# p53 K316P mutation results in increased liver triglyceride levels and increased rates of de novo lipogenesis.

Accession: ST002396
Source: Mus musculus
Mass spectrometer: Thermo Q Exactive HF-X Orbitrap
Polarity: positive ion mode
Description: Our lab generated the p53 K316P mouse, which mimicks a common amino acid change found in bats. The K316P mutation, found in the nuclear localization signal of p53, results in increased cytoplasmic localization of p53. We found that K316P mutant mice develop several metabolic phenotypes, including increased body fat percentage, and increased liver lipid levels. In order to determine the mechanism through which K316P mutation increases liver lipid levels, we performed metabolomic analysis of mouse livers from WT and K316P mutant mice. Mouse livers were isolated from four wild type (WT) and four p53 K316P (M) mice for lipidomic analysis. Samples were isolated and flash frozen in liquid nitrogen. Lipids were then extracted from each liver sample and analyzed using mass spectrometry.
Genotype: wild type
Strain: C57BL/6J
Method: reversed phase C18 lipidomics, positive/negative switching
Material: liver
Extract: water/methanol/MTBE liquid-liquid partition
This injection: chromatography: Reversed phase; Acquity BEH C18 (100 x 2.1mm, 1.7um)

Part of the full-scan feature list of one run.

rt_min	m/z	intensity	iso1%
17.55	1127.069	1.1e6	79
17.55	917.700	9.0e5	66
17.55	923.745	8.4e5	-
17.57	1399.315	1.1e7	109
17.57	1382.289	9.6e5	103
17.57	1404.264	7.3e5	109
17.57	1099.941	5.4e5	89
17.59	1420.243	3.8e6	116
17.59	919.715	1.2e6	57
17.59	365.278	7.1e5	-
17.61	921.730	1.0e6	62
17.61	761.608	7.0e5	55
17.63	897.728	9.7e5	52
17.63	924.749	5.0e5	41
17.63	869.700	4.3e5	53
17.63	226.952	4.2e5	-
18.00	874.785	1.2e7	58
18.00	758.570	1.2e7	43
18.00	872.770	1.0e7	64
18.00	782.570	8.4e6	53
18.00	898.785	5.9e6	59
18.00	786.601	5.8e6	46
18.00	806.570	5.7e6	51
18.00	900.800	5.4e6	59
18.00	879.741	4.6e6	55
18.00	810.601	4.5e6	52
18.00	599.504	4.0e6	43
18.00	896.770	3.8e6	64
18.00	877.726	3.6e6	66
18.00	902.815	3.5e6	54
18.00	895.714	2.7e6	65
18.00	602.523	2.6e6	-
18.00	870.754	2.5e6	56
18.00	922.785	2.4e6	58
18.00	893.699	2.2e6	66
18.00	920.770	2.1e6	69
18.00	903.741	2.0e6	61
18.00	924.800	1.9e6	55
18.00	905.756	1.8e6	54
18.00	926.814	1.4e6	67
18.00	627.535	1.4e6	44
18.00	901.726	1.3e6	59
18.00	834.601	1.2e6	54
18.00	948.800	1.1e6	45
18.00	894.755	1.1e6	49
18.00	756.554	1.1e6	43
18.00	855.742	1.1e6	-
18.00	853.726	1.1e6	56
18.00	832.586	9.9e5	44
18.00	907.771	9.8e5	-
18.00	927.740	9.4e5	54
18.00	878.808	9.3e5	-
18.00	768.553	9.0e5	39
18.00	780.553	9.0e5	44
18.00	946.786	8.9e5	60
18.00	928.831	8.9e5	56
18.00	734.570	8.3e5	36
18.00	764.523	8.0e5	44
18.00	875.717	8.0e5	58
18.00	623.503	8.0e5	44
18.00	925.723	7.1e5	51
18.00	943.714	6.5e5	58
18.00	950.816	6.4e5	59
18.00	941.700	6.4e5	70
18.00	891.683	6.4e5	55
18.00	944.770	6.4e5	-
18.00	597.488	5.7e5	-
18.00	930.846	5.6e5	54
18.00	929.756	5.4e5	69
18.00	625.519	5.1e5	48
18.00	918.755	4.7e5	-
18.00	605.606	4.7e5	24
18.00	868.739	4.5e5	-
18.00	813.684	4.5e5	-
18.00	787.666	4.4e5	62
18.00	815.700	4.2e5	-
18.00	852.714	4.2e5	-
18.00	804.552	3.9e5	57
18.00	952.831	3.8e5	-
